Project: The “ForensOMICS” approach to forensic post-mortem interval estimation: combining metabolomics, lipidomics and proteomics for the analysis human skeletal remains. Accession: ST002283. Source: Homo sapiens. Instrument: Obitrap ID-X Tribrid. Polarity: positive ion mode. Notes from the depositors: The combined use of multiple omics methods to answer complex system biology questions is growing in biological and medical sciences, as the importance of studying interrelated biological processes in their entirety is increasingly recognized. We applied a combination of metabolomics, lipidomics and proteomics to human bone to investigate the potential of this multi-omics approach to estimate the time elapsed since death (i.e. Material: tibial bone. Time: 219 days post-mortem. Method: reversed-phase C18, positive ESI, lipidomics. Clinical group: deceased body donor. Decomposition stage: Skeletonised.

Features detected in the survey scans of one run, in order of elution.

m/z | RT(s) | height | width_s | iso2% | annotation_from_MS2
709.6147 | 595 | 1.1e6 | 6 | 13 |
684.6517 | 595 | 4.2e7 | 5 | - | C42H85NO5 [M+H]+
622.6147 | 595 | 1.0e7 | 5 | 10 | Cer 40:1;O2, C40H79NO3 [M+H]+
561.5729 | 595 | 3.4e6 | 5 | 6 |
727.6255 | 595 | 3.1e6 | 6 | 13 |
772.6832 | 595 | 2.1e6 | 4 | 15 |
604.6043 | 596 | 2.9e6 | 5 | - |
644.5969 | 596 | 1.2e6 | 4 | - |
706.6337 | 596 | 2.9e6 | 5 | 12 |
686.6581 | 597 | 4.5e6 | 5 | - |
647.4605 | 598 | 8.7e7 | 5 | 11 |
545.5784 | 598 | 4.4e6 | 3 | 8 |
728.6783 | 601 | 2.8e6 | 4 | 8 |
560.5206 | 604 | 3.9e6 | 5 | 10 |
647.4853 | 604 | 1.7e6 | 3 | 15 |
741.6415 | 605 | 1.1e6 | 7 | 18 | C48H85O5+
668.6571 | 610 | 1.0e7 | 5 | 12 |
662.6465 | 610 | 1.4e6 | 6 | 11 |
690.6389 | 610 | 1.0e6 | 4 | - |
698.6676 | 612 | 3.0e6 | 4 | 16 | C43H87NO5 [M+H]+
648.6309 | 612 | 1.3e6 | 4 | - |
636.6307 | 613 | 6.1e6 | 3 | 11 | Cer 41:1;O2, C41H81NO3 [M+H]+
666.6415 | 613 | 2.9e6 | 4 | - |
618.6201 | 613 | 1.7e6 | 3 | 19 |
650.6461 | 614 | 1.7e6 | 6 | 12 | C42H84NO3+
980.2803 | 614 | 1.4e6 | 5 | - |
981.2811 | 614 | 1.4e6 | 4 | 55 |
624.6305 | 616 | 2.9e6 | 5 | 9 | Cer 40:0;O2, C40H81NO3 [M+H]+
562.5361 | 620 | 1.2e7 | 4 | 9 |
936.8040 | 624 | 1.3e6 | 5 | 24 |
676.6622 | 625 | 1.6e6 | 4 | 11 |
701.6017 | 628 | 1.1e6 | 5 | - |
672.6285 | 629 | 1.8e6 | 5 | 12 | C42H83NNaO3+
650.6464 | 629 | 1.6e7 | 4 | 10 | Cer 42:1;O2, C42H83NO3 [M+H]+
699.5975 | 629 | 7.4e6 | 5 | - |
744.6555 | 629 | 6.2e6 | 5 | 14 |
632.6358 | 629 | 3.9e6 | 4 | - | C42H83NO3 [M+H-H2O]+
712.6833 | 629 | 2.3e6 | 5 | - |
808.7405 | 629 | 1.1e6 | 5 | 16 |
771.5974 | 629 | 1.1e6 | 5 | - |
634.6497 | 630 | 1.5e6 | 5 | 13 | C42H85NO3 [M+H-H2O]+
710.6463 | 632 | 9.2e6 | 6 | 14 |
367.3377 | 632 | 2.0e6 | 6 | - |
369.3534 | 632 | 2.0e6 | 6 | - | C27H45+
687.5706 | 632 | 1.8e6 | 6 | 11 |
638.6464 | 633 | 1.1e6 | 5 | - | C41H83NO3 [M+H]+
812.6570 | 634 | 2.0e6 | 5 | - |
1054.2988 | 634 | 1.6e6 | 5 | 94 |
708.6308 | 638 | 2.7e6 | 6 | - |
663.5729 | 638 | 1.4e6 | 6 | 15 | C45H75O3+
840.6878 | 641 | 6.2e6 | 4 | - |
652.6621 | 641 | 2.6e6 | 6 | 12 | Cer 42:0;O2, C42H85NO3 [M+H]+
812.6571 | 641 | 6.7e6 | 5 | 21 |
652.6621 | 648 | 2.2e6 | 5 | 9 | Cer 42:0;O2, C42H85NO3 [M+H]+
874.7665 | 650 | 2.9e6 | 7 | 21 |
1129.3188 | 651 | 1.6e6 | 5 | 72 |
1128.3181 | 651 | 1.2e6 | 5 | - |
918.8130 | 657 | 1.6e6 | 10 | - |
750.6414 | 664 | 1.2e6 | 5 | 11 |
756.7034 | 672 | 1.5e6 | 5 | 21 |
784.7348 | 672 | 4.3e6 | 5 | 21 |
839.7040 | 672 | 2.1e6 | 4 | 16 |
920.8098 | 676 | 1.3e6 | 9 | - |
857.7396 | 676 | 1.1e6 | 7 | - |
827.7045 | 683 | 2.1e6 | 5 | - |
829.7091 | 685 | 6.4e6 | 5 | 18 |
892.7778 | 685 | 2.6e6 | 5 | 21 |
880.7199 | 686 | 5.2e6 | 5 | 22 |
908.7509 | 686 | 3.1e6 | 5 | 26 |
853.7197 | 686 | 1.3e6 | 5 | 20 |
760.6835 | 689 | 1.4e6 | 10 | - |
792.7100 | 689 | 1.1e6 | 13 | - |
844.7364 | 696 | 1.4e6 | 6 | - | TG 50:4, C53H94O6 [M+NH4]+
843.7246 | 696 | 1.3e6 | 5 | - |
891.7453 | 697 | 1.1e6 | 5 | 17 |
896.7719 | 699 | 3.3e6 | 6 | - | TG 54:6, C57H98O6 [M+NH4]+
924.8027 | 699 | 1.9e6 | 6 | 26 |
870.7562 | 699 | 1.2e6 | 9 | - | TG 52:5, C55H96O6 [M+NH4]+
618.5989 | 710 | 1.1e6 | 6 | 14 |
855.7354 | 713 | 1.8e6 | 5 | 22 |
852.7970 | 715 | 1.1e6 | 7 | 25 |
794.7253 | 717 | 3.3e6 | 5 | - |
822.7540 | 717 | 2.8e6 | 6 | - |
820.7411 | 717 | 5.6e6 | 7 | - | TG 48:2, C51H94O6 [M+NH4]+
848.7697 | 717 | 4.2e6 | 7 | 20 |
846.7564 | 720 | 5.6e6 | 7 | - | TG 50:3, C53H96O6 [M+NH4]+
874.7850 | 720 | 4.1e6 | 9 | 20 |
872.7722 | 722 | 8.4e6 | 8 | - |
900.8009 | 722 | 6.0e6 | 7 | 19 |
926.8187 | 723 | 4.5e6 | 6 | 24 |
898.7878 | 724 | 9.2e6 | 6 | - | TG 54:5, C57H100O6 [M+NH4]+
836.7698 | 725 | 1.2e6 | 12 | - |
808.7409 | 725 | 1.9e6 | 10 | - |
794.7251 | 727 | 1.2e6 | 2 | - | TG 46:1, C49H92O6 [M+NH4]+
834.7565 | 730 | 1.8e6 | 15 | - | TG 49:2, C52H96O6 [M+NH4]+
862.7861 | 731 | 1.1e6 | 15 | - |
860.7717 | 734 | 1.3e6 | 11 | - | TG 51:3, C54H98O6 [M+NH4]+
804.6672 | 736 | 1.9e6 | 5 | 21 |
875.7506 | 741 | 1.7e7 | 5 | 20 |
429.3747 | 741 | 1.4e6 | 5 | - |
897.7325 | 741 | 1.2e6 | 5 | - |
848.7722 | 746 | 2.0e7 | 6 | - | TG 50:2, C53H98O6 [M+NH4]+
822.7567 | 746 | 1.1e7 | 5 | 22 | TG 48:1, C51H96O6 [M+NH4]+
877.8050 | 746 | 5.2e6 | 8 | 7 |
796.7411 | 746 | 3.2e6 | 5 | 14 | TG 46:0, C49H94O6 [M+NH4]+
853.7272 | 746 | 1.5e6 | 7 | 22 | C53H98O6 [M+Na]+
827.7123 | 746 | 1.1e6 | 5 | 14 |
874.7879 | 749 | 2.7e7 | 6 | - |
900.8035 | 749 | 1.9e7 | 6 | - |
902.8167 | 749 | 1.4e7 | 7 | 16 |
928.8346 | 749 | 7.1e6 | 6 | 24 |
879.7430 | 749 | 2.2e6 | 8 | 20 |
905.7587 | 749 | 1.5e6 | 6 | 20 |
1055.9023 | 752 | 2.3e6 | 5 | 28 |
836.7720 | 755 | 3.1e6 | 10 | - | TG 49:1, C52H98O6 [M+NH4]+
864.8004 | 755 | 2.0e6 | 11 | 17 |
604.5835 | 755 | 3.4e6 | 5 | 12 |
890.8175 | 759 | 2.0e6 | 11 | - |
862.7875 | 760 | 4.0e6 | 6 | - |
888.8031 | 760 | 1.7e6 | 9 | - | TG 53:3, C56H102O6 [M+NH4]+
810.7565 | 760 | 1.2e6 | 12 | - |
875.7507 | 766 | 2.6e7 | 6 | 20 |
429.3746 | 766 | 1.8e6 | 5 | - | C29H49O2+
897.7327 | 766 | 1.8e6 | 5 | 20 |
920.8075 | 766 | 2.2e6 | 6 | 22 |
907.7739 | 773 | 1.9e6 | 8 | - | C57H104O6 [M+Na]+
902.8189 | 773 | 2.6e7 | 7 | - | TG 54:3, C57H104O6 [M+NH4]+
904.8317 | 773 | 1.8e7 | 7 | 18 |
930.8497 | 773 | 7.1e6 | 8 | 23 |
880.8230 | 773 | 1.5e6 | 6 | - |
876.8032 | 775 | 4.7e7 | 5 | 29 | TG 52:2, C55H102O6 [M+NH4]+
850.7875 | 775 | 2.0e7 | 5 | 24 |
881.7583 | 775 | 3.5e6 | 7 | - | C55H102O6 [M+Na]+
855.7427 | 775 | 1.5e6 | 6 | 21 |
824.7721 | 775 | 5.2e6 | 5 | 15 |
879.8185 | 775 | 5.0e6 | 6 | - |
864.8032 | 782 | 3.4e6 | 11 | - | TG 51:1, C54H102O6 [M+NH4]+
890.8189 | 782 | 3.2e6 | 12 | - | TG 53:2, C56H104O6 [M+NH4]+
892.8316 | 782 | 1.9e6 | 11 | - |
918.8496 | 782 | 1.4e6 | 12 | - |
838.7873 | 784 | 1.4e6 | 11 | - |
866.8144 | 784 | 1.1e6 | 11 | - |
878.8191 | 803 | 1.9e7 | 4 | 29 | TG 52:1, C55H104O6 [M+NH4]+
904.8349 | 803 | 1.7e7 | 5 | - | TG 54:2, C57H106O6 [M+NH4]+
932.8656 | 803 | 5.5e6 | 5 | 22 |
909.7901 | 803 | 1.3e6 | 5 | 20 | C57H106O6 [M+Na]+
930.8505 | 803 | 1.1e6 | 9 | - |
852.8033 | 803 | 5.5e6 | 4 | 19 |
1018.8823 | 803 | 1.6e6 | 4 | 27 |
883.7744 | 803 | 1.5e6 | 5 | 16 | C55H104O6 [M+Na]+
892.8343 | 810 | 2.1e6 | 5 | - | TG 53:1, C56H106O6 [M+NH4]+
526.4339 | 818 | 2.4e7 | 2 | 5 |
570.4600 | 818 | 2.3e7 | 2 | 6 |
614.4864 | 818 | 2.1e7 | 2 | 8 |
482.4078 | 818 | 1.9e7 | 2 | 5 |
658.5132 | 818 | 1.7e7 | 2 | 9 |
512.4183 | 818 | 1.5e7 | 2 | 6 |
556.4445 | 818 | 1.5e7 | 2 | 6 |
600.4709 | 818 | 1.3e7 | 2 | 7 |
702.5394 | 818 | 1.3e7 | 2 | 8 |
468.3920 | 818 | 1.2e7 | 2 | 5 |
438.3813 | 818 | 1.1e7 | 2 | 4 |
644.4974 | 818 | 1.0e7 | 2 | 8 |
746.5659 | 818 | 9.1e6 | 2 | - |
688.5237 | 818 | 7.9e6 | 2 | 8 |
876.8042 | 818 | 7.8e6 | 2 | - |
424.3659 | 818 | 6.5e6 | 2 | - |
540.4496 | 818 | 6.0e6 | 2 | - |
790.5919 | 818 | 5.8e6 | 2 | - |
584.4758 | 818 | 5.3e6 | 2 | - |
874.7889 | 818 | 5.1e6 | 2 | - | TG 52:3, C55H100O6 [M+NH4]+
732.5502 | 818 | 5.0e6 | 2 | - |
496.4235 | 818 | 4.9e6 | 2 | - |
628.5022 | 818 | 4.7e6 | 2 | - |
902.8193 | 818 | 4.6e6 | 2 | - | TG 54:3, C57H104O6 [M+NH4]+
377.3286 | 818 | 4.2e6 | 2 | - |
394.3549 | 818 | 4.1e6 | 2 | - |
834.6184 | 818 | 4.0e6 | 2 | - |
850.7878 | 818 | 3.6e6 | 2 | 25 |
848.7731 | 818 | 3.4e6 | 3 | - | TG 50:2, C53H98O6 [M+NH4]+
900.8043 | 818 | 3.2e6 | 2 | - |
776.5764 | 818 | 3.2e6 | 2 | - |
992.7493 | 818 | 3.1e6 | 2 | 16 |
672.5290 | 818 | 3.0e6 | 2 | - |
540.4130 | 818 | 3.0e6 | 2 | - |
860.6700 | 818 | 3.0e6 | 2 | 13 |
1080.8027 | 818 | 2.9e6 | 2 | 22 |
452.3971 | 818 | 2.9e6 | 2 | - |
904.6962 | 818 | 2.9e6 | 2 | 16 |
948.7229 | 818 | 2.9e6 | 2 | 19 |
1036.7760 | 818 | 2.8e6 | 2 | 19 |
584.4394 | 818 | 2.7e6 | 2 | - |
628.4660 | 818 | 2.6e6 | 2 | 24 |
496.3871 | 818 | 2.6e6 | 2 | - |
816.6438 | 818 | 2.6e6 | 2 | - |
1168.8549 | 818 | 2.5e6 | 2 | 21 |
1124.8287 | 818 | 2.4e6 | 2 | 31 |
672.4926 | 818 | 2.3e6 | 2 | 25 |
772.6177 | 818 | 2.3e6 | 2 | - |
878.6445 | 818 | 2.3e6 | 2 | - |
